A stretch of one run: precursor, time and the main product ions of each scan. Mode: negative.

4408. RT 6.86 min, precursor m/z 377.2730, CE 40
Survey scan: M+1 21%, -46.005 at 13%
DOMINANT (above 50% of base peak): 301.7933
MAJOR (15-50%): 76.0395 145.0074 296.2637

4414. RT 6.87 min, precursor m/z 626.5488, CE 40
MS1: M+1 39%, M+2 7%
DOMINANT (above 50% of base peak): 61.9871

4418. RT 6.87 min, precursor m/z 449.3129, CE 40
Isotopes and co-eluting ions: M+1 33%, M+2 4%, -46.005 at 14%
DOMINANT (above 50% of base peak): 301.7918
MAJOR (15-50%): 77.3333 107.4555 172.5479 199.8927 213.6262 331.6674

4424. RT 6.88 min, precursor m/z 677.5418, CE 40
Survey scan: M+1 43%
DOMINANT (above 50% of base peak): 59.0125 68.9945 112.9844
MAJOR (15-50%): 301.7979

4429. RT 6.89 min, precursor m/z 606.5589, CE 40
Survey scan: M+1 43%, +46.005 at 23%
DOMINANT (above 50% of base peak): 87.9026 140.0818 301.8040 309.9991

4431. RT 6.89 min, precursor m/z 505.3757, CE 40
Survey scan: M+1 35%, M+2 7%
DOMINANT (above 50% of base peak): 59.0126
MINOR (4-15%): 301.7950 445.3552

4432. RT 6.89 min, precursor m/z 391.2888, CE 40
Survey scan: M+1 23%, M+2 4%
DOMINANT (above 50% of base peak): 59.0125
MINOR (4-15%): 301.7685 301.8101 331.2697

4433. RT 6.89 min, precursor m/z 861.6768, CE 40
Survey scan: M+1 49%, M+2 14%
DOMINANT (above 50% of base peak): 78.9578
MAJOR (15-50%): 168.0423 301.8053 787.6259
MINOR (4-15%): 99.0950 292.7519 338.9097

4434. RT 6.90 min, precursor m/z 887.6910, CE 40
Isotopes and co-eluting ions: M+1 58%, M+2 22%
DOMINANT (above 50% of base peak): 78.9578 813.6494
MAJOR (15-50%): 168.0423
MINOR (4-15%): 288.2528 301.7935 568.1867 605.3822 641.4075

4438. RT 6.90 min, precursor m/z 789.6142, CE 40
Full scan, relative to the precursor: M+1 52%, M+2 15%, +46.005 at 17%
DOMINANT (above 50% of base peak): 78.9583 255.2318 301.7701 732.5923
MAJOR (15-50%): 61.9873 105.0844 152.9953 283.2641 301.8124 408.4698 484.0937 656.9185 702.5205 731.5385

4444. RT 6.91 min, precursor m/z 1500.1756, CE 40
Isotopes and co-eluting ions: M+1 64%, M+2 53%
DOMINANT (above 50% of base peak): 305.2486 752.5617
MINOR (4-15%): 464.3158

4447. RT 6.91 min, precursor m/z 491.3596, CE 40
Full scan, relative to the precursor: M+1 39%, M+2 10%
DOMINANT (above 50% of base peak): 301.7890
MAJOR (15-50%): 208.7865 217.9956 337.3487 389.8648

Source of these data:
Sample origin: Homo sapiens
Acquired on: Thermo Q Exactive HF hybrid Orbitrap
This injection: material: A549 cells; time: 4 days; treatment: mock infection (DMEM only); strain: A549
Title: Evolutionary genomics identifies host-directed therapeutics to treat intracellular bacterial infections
